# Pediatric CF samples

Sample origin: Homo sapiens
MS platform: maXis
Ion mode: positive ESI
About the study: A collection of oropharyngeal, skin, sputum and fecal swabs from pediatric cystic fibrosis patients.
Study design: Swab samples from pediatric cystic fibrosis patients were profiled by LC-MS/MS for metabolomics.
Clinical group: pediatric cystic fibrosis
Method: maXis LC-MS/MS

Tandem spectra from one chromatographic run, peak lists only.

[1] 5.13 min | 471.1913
105.0302 / 16
158.1513 / 9
233.0730 / 42
245.0679 / 19
259.0937 / 11
261.1060 / 100
262.1065 / 25
263.0782 / 20
291.0399 / 8
301.0961 / 11

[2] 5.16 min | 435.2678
109.0989 / 13
125.0908 / 18
147.0822 / 11
189.1082 / 16
227.1231 / 28
245.1304 / 15
369.1892 / 11
417.2558 / 15
433.2519 / 22
435.2716 / 100

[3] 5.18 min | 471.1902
209.0458 / 25
227.0546 / 57
233.0780 / 44
245.0693 / 59
247.0775 / 17
261.1087 / 100
263.0748 / 82
301.0920 / 79
319.1061 / 27
471.1868 / 60

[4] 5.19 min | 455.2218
211.0842 / 11
227.1251 / 19
229.0898 / 24
237.1003 / 8
243.1025 / 11
247.1008 / 27
267.1056 / 9
267.1314 / 6
285.1127 / 27
455.2218 / 100

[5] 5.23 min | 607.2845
261.1072 / 11
262.1103 / 15
267.1578 / 14
293.1353 / 9
301.1277 / 7
337.1021 / 100
338.1020 / 13
339.1101 / 11
365.1341 / 20
366.1398 / 23

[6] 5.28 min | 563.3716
137.0656 / 11
231.1116 / 18
248.1367 / 12
249.1379 / 12
261.1024 / 15
337.1013 / 77
338.1031 / 23
561.3454 / 36
561.4020 / 12
563.3757 / 100

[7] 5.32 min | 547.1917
233.0757 / 16
261.1131 / 3
337.1023 / 100
337.1534 / 4
338.1021 / 14
339.1114 / 3

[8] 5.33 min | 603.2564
123.0404 / 4
177.0530 / 3
219.1000 / 4
261.1053 / 25
287.1541 / 6
337.1031 / 12
365.1328 / 100
366.1409 / 25
367.1206 / 6
433.1961 / 4

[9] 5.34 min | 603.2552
139.0353 / 4
223.1677 / 3
261.1067 / 27
267.1577 / 4
277.1776 / 8
337.1034 / 14
349.1969 / 4
365.1345 / 100
366.1381 / 21
367.1332 / 4

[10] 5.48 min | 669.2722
227.1370 / 9
337.1015 / 54
338.1032 / 19
353.0956 / 100
354.1003 / 16
489.2011 / 18
549.2300 / 28
609.2498 / 44
610.2574 / 15
669.2763 / 74

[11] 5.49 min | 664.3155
227.1368 / 4
288.1609 / 4
321.2060 / 3
337.1037 / 72
338.1056 / 8
349.1859 / 3
353.0962 / 100
354.1003 / 12
365.1336 / 3
489.2082 / 3

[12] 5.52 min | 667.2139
227.1405 / 3
337.1028 / 46
338.1068 / 9
353.0978 / 100
354.1021 / 16
355.1035 / 3
549.2295 / 4
609.2547 / 7

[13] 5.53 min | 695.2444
107.0826 / 2
161.0540 / 2
337.1022 / 8
353.0975 / 95
354.0999 / 14
365.1343 / 100
365.2057 / 3
366.1385 / 24
367.1350 / 3
381.1296 / 3

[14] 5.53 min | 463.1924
93.0675 / 10
97.0636 / 14
121.0222 / 11
215.1248 / 11
244.0055 / 10
251.1305 / 11
285.0970 / 10
298.1617 / 10
373.1282 / 10
463.1965 / 100

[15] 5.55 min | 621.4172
207.0809 / 7
305.2145 / 11
307.0905 / 6
337.1069 / 17
351.1888 / 6
353.1093 / 8
365.1384 / 10
413.2120 / 7
619.3415 / 8
621.4182 / 100

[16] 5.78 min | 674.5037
117.0886 / 23
123.1174 / 11
133.0849 / 12
145.0976 / 10
149.0587 / 16
163.0716 / 48
175.1306 / 10
337.1016 / 51
363.2037 / 16
365.1326 / 100

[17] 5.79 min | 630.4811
89.0553 / 16
143.0879 / 10
149.0561 / 13
177.1055 / 18
319.2186 / 23
337.1032 / 100
337.2404 / 18
338.1063 / 11
365.1316 / 16
415.2560 / 10

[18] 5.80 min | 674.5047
117.0857 / 23
149.0548 / 19
149.1492 / 10
163.0725 / 64
233.1716 / 14
333.2018 / 13
337.1020 / 42
359.1486 / 11
365.0903 / 10
365.1372 / 100

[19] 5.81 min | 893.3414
137.0544 / 25
177.0534 / 69
189.0845 / 22
201.0549 / 56
247.0600 / 17
325.1028 / 17
327.1555 / 21
355.1170 / 100
356.1198 / 49
425.1190 / 20

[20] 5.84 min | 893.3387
137.0544 / 14
145.0263 / 12
177.0514 / 100
178.0574 / 7
203.1060 / 18
315.1209 / 7
337.0999 / 7
355.1136 / 13
356.1303 / 8
381.1714 / 9

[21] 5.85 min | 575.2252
125.0912 / 3
171.0979 / 3
233.0762 / 4
261.1075 / 46
262.1060 / 8
335.0817 / 5
337.1027 / 100
338.1077 / 16
365.1331 / 63
366.1388 / 11

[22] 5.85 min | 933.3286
99.0415 / 9
145.0266 / 13
177.0531 / 22
233.0748 / 13
337.0916 / 12
338.1063 / 10
365.1324 / 12
601.2507 / 10
836.4532 / 9
933.3334 / 100

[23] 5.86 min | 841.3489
126.0920 / 5
139.0704 / 5
265.1367 / 5
311.1570 / 5
661.2825 / 5
721.3173 / 5
781.3347 / 24
782.3235 / 7
825.4559 / 5
841.3435 / 100

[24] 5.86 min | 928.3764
177.0503 / 100
261.1068 / 6
263.1658 / 6
327.1884 / 6
337.0994 / 9
355.1123 / 7
381.2286 / 7
428.2571 / 8
593.3480 / 7
924.0320 / 8

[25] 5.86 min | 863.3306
119.0833 / 13
177.0520 / 100
177.0751 / 17
217.2144 / 11
265.1452 / 12
285.1124 / 13
351.1555 / 18
520.6771 / 12
533.1404 / 12
614.2173 / 14

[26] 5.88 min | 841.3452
171.0740 / 4
261.1622 / 4
339.1947 / 3
365.1414 / 3
417.2331 / 3
721.3035 / 8
722.3035 / 7
781.3196 / 13
782.3274 / 7
841.3480 / 100

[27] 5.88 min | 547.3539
189.1092 / 6
199.1295 / 3
233.0775 / 13
337.1038 / 100
338.1075 / 20
339.1016 / 5
359.2455 / 5
369.2289 / 5
387.2333 / 7
545.3443 / 4

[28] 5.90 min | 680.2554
337.1027 / 54
338.1077 / 9
339.1108 / 3
365.1340 / 100
366.1368 / 20
367.1357 / 3

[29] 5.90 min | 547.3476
107.0828 / 5
125.0934 / 5
171.0965 / 5
189.1104 / 7
227.1245 / 6
233.0744 / 10
261.1123 / 4
337.1022 / 100
338.1060 / 13
545.3607 / 4

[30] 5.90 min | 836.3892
179.0826 / 16
181.0994 / 18
279.1681 / 37
337.1007 / 33
339.1931 / 100
357.2009 / 24
399.2185 / 54
700.3251 / 15
721.3046 / 18
781.3404 / 21

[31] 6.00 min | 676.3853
149.0573 / 5
163.0712 / 6
227.1208 / 2
337.1022 / 57
338.1068 / 6
365.1341 / 100
366.1375 / 15

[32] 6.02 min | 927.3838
179.0962 / 5
337.1017 / 6
613.2878 / 10
629.5690 / 5
726.3237 / 4
867.3416 / 11
868.3795 / 8
923.0176 / 24
924.0145 / 12
927.3850 / 100

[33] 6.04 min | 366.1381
91.0535 / 3
105.0296 / 92
106.0308 / 14
134.9813 / 4
149.0565 / 100
150.0565 / 5
151.0608 / 4
152.9900 / 9
181.0502 / 6
217.0446 / 4

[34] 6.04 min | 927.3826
149.0581 / 4
305.1878 / 5
337.0937 / 4
365.2083 / 4
808.3463 / 4
867.3588 / 16
868.3651 / 9
923.0110 / 16
924.0104 / 9
927.3787 / 100

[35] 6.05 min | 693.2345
217.0405 / 10
228.1309 / 5
335.2095 / 6
337.1028 / 100
338.1044 / 13
365.1396 / 28
369.0913 / 7
379.1083 / 28
437.1975 / 5
649.4238 / 5

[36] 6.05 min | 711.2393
189.1126 / 5
211.1455 / 6
217.0428 / 20
337.1039 / 11
338.1123 / 5
365.1007 / 33
365.1328 / 100
366.1386 / 29
367.1418 / 9
369.0923 / 20

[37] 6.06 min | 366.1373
105.0282 / 99
106.0221 / 7
106.0384 / 8
113.0930 / 7
149.0566 / 100
150.0611 / 6
152.9948 / 7
158.9888 / 6
181.0464 / 21
305.1137 / 8

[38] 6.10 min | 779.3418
137.0547 / 6
145.1064 / 5
157.0630 / 4
261.0430 / 4
365.1401 / 12
366.1020 / 4
437.1901 / 100
438.1949 / 23
465.2343 / 6
498.9289 / 4

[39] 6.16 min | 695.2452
335.2165 / 3
337.1043 / 26
338.1071 / 5
365.1331 / 2
381.1280 / 100
382.1312 / 23
383.1327 / 8
424.8128 / 3

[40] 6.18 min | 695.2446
337.1015 / 25
337.2291 / 2
338.1090 / 4
381.1288 / 100
382.1296 / 24
383.1354 / 5

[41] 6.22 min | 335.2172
105.0291 / 77
105.0673 / 8
106.0317 / 14
107.0831 / 8
121.0997 / 8
149.0570 / 40
150.0577 / 100
183.0286 / 12
215.0194 / 10
335.2187 / 8

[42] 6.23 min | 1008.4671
391.2202 / 92
451.2452 / 62
511.2649 / 52
512.2650 / 46
571.2792 / 100
631.3081 / 88
811.3665 / 43
871.3955 / 67
872.4057 / 40
1008.4609 / 60

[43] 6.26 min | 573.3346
125.0919 / 9
155.1024 / 6
189.1105 / 9
227.1275 / 16
261.1056 / 56
262.1140 / 5
337.1035 / 100
338.1103 / 8
365.1336 / 49
366.1395 / 7

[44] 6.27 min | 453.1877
109.0959 / 8
123.1166 / 11
142.0723 / 8
164.9210 / 7
229.0691 / 7
245.0669 / 9
268.0529 / 7
271.1786 / 8
317.1891 / 9
453.1885 / 100

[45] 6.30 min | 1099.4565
167.1078 / 5
209.1155 / 6
337.0992 / 16
337.1775 / 4
365.1363 / 4
477.2588 / 4
537.2829 / 7
675.8619 / 5
781.1365 / 6
1099.4590 / 100

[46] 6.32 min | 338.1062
105.0295 / 40
108.0357 / 28
108.0861 / 31
124.0706 / 27
133.0610 / 27
182.9944 / 33
215.0254 / 25
219.0073 / 43
245.1808 / 28
338.1041 / 100

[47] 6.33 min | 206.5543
105.0277 / 100
160.9906 / 30
161.9906 / 10
179.0029 / 39
184.0037 / 24
197.0057 / 16
198.0128 / 10
199.0095 / 10
202.0072 / 23
203.0128 / 10

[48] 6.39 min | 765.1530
337.1036 / 6
371.0767 / 2
389.0842 / 3
451.0352 / 37
452.0352 / 4
453.0465 / 2
468.9880 / 2
469.0452 / 100
470.0496 / 22
471.0423 / 6

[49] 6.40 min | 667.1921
149.0560 / 10
337.1036 / 44
351.1176 / 37
353.0775 / 100
354.0781 / 17
355.2139 / 11
373.2253 / 53
374.2269 / 8
391.2354 / 17
665.4396 / 9

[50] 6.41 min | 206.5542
105.0289 / 100
106.0380 / 7
147.9801 / 12
160.9900 / 41
178.9970 / 53
184.0004 / 26
197.0098 / 52
199.0494 / 10
202.0125 / 43
203.0116 / 7

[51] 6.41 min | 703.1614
149.0575 / 8
285.0636 / 5
337.1000 / 3
389.0462 / 30
390.0428 / 4
391.0419 / 7
407.0551 / 100
408.0577 / 12
409.0545 / 24
410.0580 / 4

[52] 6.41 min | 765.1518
337.1020 / 13
338.1001 / 3
371.0769 / 5
389.0905 / 3
447.0114 / 4
451.0341 / 50
452.0369 / 7
469.0471 / 100
470.0447 / 17
471.0421 / 9

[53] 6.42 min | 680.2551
337.1023 / 47
338.1066 / 7
339.1077 / 2
365.1335 / 100
366.1383 / 25
367.1397 / 6

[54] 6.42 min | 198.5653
77.0027 / 30
105.0294 / 100
113.0415 / 18
119.0283 / 17
120.0275 / 18
160.9902 / 22
163.0170 / 17
164.0272 / 18
181.0288 / 70
182.0329 / 27

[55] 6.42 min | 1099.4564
149.0932 / 11
337.1046 / 43
473.0197 / 20
474.0122 / 13
491.0310 / 75
492.0201 / 11
746.0309 / 9
785.2374 / 9
787.1334 / 9
1099.4594 / 100

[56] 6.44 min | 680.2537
337.1021 / 40
338.1043 / 9
339.1063 / 2
365.1342 / 100
366.1381 / 20
367.1403 / 3

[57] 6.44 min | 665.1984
149.0570 / 3
334.0929 / 2
337.1022 / 100
338.1039 / 24
339.1072 / 2
351.0804 / 4
351.1194 / 3
353.0760 / 20
371.2101 / 4
373.2252 / 3

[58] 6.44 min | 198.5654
97.0118 / 9
105.0284 / 100
106.0300 / 8
131.0365 / 7
155.0544 / 8
160.9830 / 9
163.0193 / 17
173.0116 / 17
181.0284 / 49
193.0877 / 7

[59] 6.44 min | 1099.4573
337.1073 / 29
473.0208 / 8
491.0262 / 48
491.1348 / 7
492.0330 / 16
521.3140 / 7
542.0966 / 7
683.3528 / 9
787.2013 / 7
1099.4497 / 100

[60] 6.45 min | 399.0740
105.0292 / 27
106.0337 / 14
123.1127 / 11
149.0557 / 100
160.9904 / 26
175.1435 / 13
215.0182 / 69
245.0704 / 12
277.0201 / 13
399.0759 / 21

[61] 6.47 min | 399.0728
105.0293 / 100
149.0546 / 59
160.9868 / 54
179.0061 / 20
181.0715 / 20
197.0102 / 57
199.0419 / 29
215.0226 / 43
267.0511 / 38
357.2483 / 22

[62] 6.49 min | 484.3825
105.0289 / 44
133.0843 / 18
149.0566 / 100
199.0431 / 12
326.1085 / 28
329.0862 / 20
355.1004 / 39
357.2465 / 23
459.1274 / 68
460.1306 / 24

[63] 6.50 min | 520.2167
99.0394 / 3
105.0292 / 13
149.0562 / 100
150.0603 / 11
163.0724 / 3
184.0691 / 10
193.0837 / 8
337.1242 / 3

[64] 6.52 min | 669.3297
149.0556 / 3
233.0757 / 6
337.1028 / 100
338.1088 / 15
339.1038 / 4
353.0929 / 4
355.2098 / 2
357.2448 / 2
373.2208 / 10
391.2336 / 3

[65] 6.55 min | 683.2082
233.0759 / 100
234.0787 / 9
337.1031 / 20
338.1053 / 19
353.0975 / 93
354.0993 / 13
365.1352 / 31
366.1367 / 29
367.1391 / 7
387.0738 / 4

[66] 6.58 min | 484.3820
89.0533 / 5
118.0740 / 4
213.0391 / 4
251.1251 / 10
252.1260 / 4
253.1382 / 100
254.1116 / 4
254.1400 / 22
255.1399 / 8
319.1520 / 8

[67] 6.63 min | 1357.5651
259.0642 / 5
337.0958 / 12
338.1076 / 8
338.1432 / 6
365.1407 / 12
401.2670 / 6
1161.1940 / 7
1354.5909 / 6
1354.6501 / 8
1357.5658 / 100

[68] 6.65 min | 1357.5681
217.1210 / 6
262.1244 / 6
285.1649 / 6
337.1008 / 23
365.1391 / 12
395.2822 / 6
525.3087 / 6
869.4979 / 6
1354.6418 / 6
1357.5690 / 100

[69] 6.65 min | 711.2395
231.0620 / 36
245.0757 / 100
246.0763 / 12
337.1052 / 98
338.1050 / 23
351.1075 / 11
365.1344 / 65
366.1380 / 60
397.1255 / 63
398.1306 / 17

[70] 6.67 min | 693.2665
163.0732 / 3
337.1022 / 6
351.1187 / 59
352.1189 / 14
353.1234 / 4
365.1350 / 100
366.1378 / 26
367.1349 / 5
439.2163 / 2
690.4233 / 2

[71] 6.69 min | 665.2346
337.1022 / 79
338.1067 / 15
345.1792 / 5
351.1183 / 100
352.1214 / 21
353.1231 / 3

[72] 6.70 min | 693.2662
133.0825 / 3
337.1045 / 3
346.1922 / 3
351.1178 / 69
352.1243 / 10
353.1215 / 2
365.1349 / 100
366.1363 / 25
367.1418 / 3
407.2074 / 2

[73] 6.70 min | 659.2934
149.0552 / 12
163.0703 / 6
289.1165 / 4
337.1033 / 22
338.1035 / 4
345.1783 / 100
346.1798 / 13
347.1804 / 6
351.1167 / 7
365.1339 / 9

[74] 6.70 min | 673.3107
149.0569 / 10
163.0711 / 10
177.1095 / 2
289.1164 / 7
329.1344 / 3
345.1774 / 100
346.1788 / 15
351.1148 / 17
352.1203 / 3
365.1381 / 4

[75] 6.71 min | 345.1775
91.0499 / 16
105.0286 / 100
106.0294 / 10
119.0452 / 94
120.0482 / 9
149.0568 / 54
150.0610 / 17
163.0712 / 67
289.1118 / 7
311.1878 / 12

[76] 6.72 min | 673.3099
89.0563 / 13
133.0834 / 19
149.0540 / 29
163.0734 / 43
175.0931 / 9
337.1019 / 10
345.1774 / 100
346.1804 / 29
351.1213 / 41
365.1347 / 17

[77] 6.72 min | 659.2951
133.0795 / 6
149.0554 / 12
163.0700 / 15
291.2269 / 6
337.1015 / 14
345.1776 / 100
346.1813 / 14
351.1183 / 10
352.1171 / 6
365.1332 / 6

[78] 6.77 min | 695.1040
89.0558 / 24
133.0821 / 75
177.1090 / 63
247.2024 / 24
283.1675 / 37
291.2277 / 38
337.1019 / 26
351.1160 / 44
365.1329 / 100
495.2551 / 26

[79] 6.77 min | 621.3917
89.0556 / 24
133.0813 / 100
165.0875 / 26
177.1078 / 96
221.1369 / 22
247.2010 / 42
291.2307 / 54
337.1023 / 48
407.2022 / 24
451.2316 / 27

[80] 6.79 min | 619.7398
133.0820 / 66
165.0871 / 15
177.1075 / 53
188.0992 / 14
221.1359 / 19
247.2027 / 37
291.2297 / 33
337.1020 / 100
338.1033 / 14
451.2245 / 14

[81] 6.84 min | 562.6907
89.0551 / 24
121.0602 / 24
133.0824 / 100
165.0878 / 29
166.0861 / 23
177.1084 / 90
221.1357 / 24
247.2032 / 47
291.2300 / 66
451.2285 / 36

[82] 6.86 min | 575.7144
89.0552 / 24
133.0818 / 93
165.0878 / 20
177.1076 / 46
221.1347 / 26
233.0767 / 22
247.2037 / 35
291.2287 / 46
365.1334 / 100
451.2271 / 19

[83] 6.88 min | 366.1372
77.0354 / 18
95.0820 / 22
105.0277 / 75
106.0367 / 38
107.0364 / 24
109.0599 / 17
147.0773 / 19
154.9304 / 17
221.0451 / 15
366.1370 / 100

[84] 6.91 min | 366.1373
105.0281 / 100
107.0315 / 19
163.0692 / 25
167.0084 / 17
207.0518 / 18
208.1268 / 15
265.0767 / 15
267.0567 / 16
292.1528 / 15
366.1375 / 100

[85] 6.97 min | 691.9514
131.0673 / 21
133.0815 / 100
175.0928 / 32
177.1092 / 78
221.1386 / 22
247.2024 / 29
291.2303 / 51
337.1042 / 40
658.3815 / 17
658.8810 / 22

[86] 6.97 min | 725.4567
89.0558 / 22
133.0816 / 100
175.0933 / 17
177.1088 / 60
221.1354 / 32
247.2048 / 27
291.2284 / 75
335.2524 / 19
722.4817 / 37
725.4565 / 42

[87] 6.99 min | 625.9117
89.0548 / 28
133.0829 / 100
165.0851 / 28
177.1088 / 64
221.1323 / 17
247.2028 / 57
291.2279 / 74
292.2325 / 15
335.2541 / 14
592.3533 / 13

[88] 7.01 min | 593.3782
89.0548 / 24
121.0617 / 22
131.0653 / 22
133.0822 / 100
165.0874 / 30
177.1080 / 75
221.1352 / 30
247.2035 / 62
291.2299 / 84
451.2283 / 30

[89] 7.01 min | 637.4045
121.0607 / 31
133.0820 / 100
165.0871 / 31
177.1086 / 93
221.1355 / 27
247.2037 / 64
291.2295 / 100
365.1345 / 27
451.2258 / 22
637.4033 / 28

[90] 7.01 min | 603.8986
133.0822 / 46
165.0874 / 15
175.0926 / 10
177.1102 / 26
221.1340 / 12
247.2017 / 14
261.1068 / 30
291.2299 / 32
365.1337 / 100
366.1368 / 23

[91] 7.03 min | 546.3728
133.0820 / 100
149.0560 / 31
163.0721 / 74
165.0872 / 37
177.1098 / 59
221.1372 / 33
247.2044 / 65
291.2309 / 85
351.1429 / 28
451.2285 / 27

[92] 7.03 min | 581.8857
89.0539 / 37
121.0611 / 44
131.0662 / 23
133.0826 / 100
165.0901 / 29
177.1091 / 69
221.1347 / 30
247.2018 / 44
291.2288 / 82
292.2295 / 30

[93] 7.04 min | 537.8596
105.0300 / 52
133.0824 / 100
163.0719 / 62
165.0868 / 41
177.1069 / 51
247.2032 / 60
291.2303 / 59
363.1260 / 39
364.1219 / 43
507.1278 / 36

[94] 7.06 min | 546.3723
105.0294 / 22
121.0621 / 25
133.0811 / 63
149.0566 / 74
163.0714 / 100
177.1075 / 56
193.0844 / 26
247.2015 / 60
291.2296 / 54
351.1404 / 81

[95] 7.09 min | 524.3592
105.0288 / 32
163.0716 / 60
164.0762 / 8
293.1164 / 18
354.1364 / 70
355.1379 / 25
383.1327 / 9
487.1581 / 100
488.1607 / 39
489.1572 / 24

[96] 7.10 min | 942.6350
89.0553 / 12
133.0816 / 46
175.0958 / 13
177.1079 / 35
221.1345 / 10
247.2025 / 25
291.2302 / 32
365.1306 / 14
925.6036 / 23
942.6378 / 100

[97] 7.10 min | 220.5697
92.9971 / 5
105.0294 / 69
160.9838 / 21
178.9982 / 29
197.0084 / 42
199.0423 / 9
201.0038 / 5
202.0136 / 10
215.0200 / 100
216.0211 / 13

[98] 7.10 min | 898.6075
133.0827 / 55
175.0942 / 15
177.1106 / 37
239.1451 / 14
247.2022 / 35
291.2302 / 45
292.2324 / 16
335.2520 / 14
881.5771 / 15
898.6087 / 100

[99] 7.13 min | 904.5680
133.0829 / 4
163.0718 / 3
217.1243 / 4
248.2102 / 3
365.1333 / 8
425.2817 / 4
480.8000 / 4
572.7444 / 3
632.2629 / 4
904.5687 / 100

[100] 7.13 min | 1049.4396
365.1281 / 5
705.3273 / 16
707.2899 / 100
708.2913 / 49
709.2950 / 15
711.2761 / 3
723.3410 / 7
724.3333 / 3
725.3059 / 15
726.3009 / 8
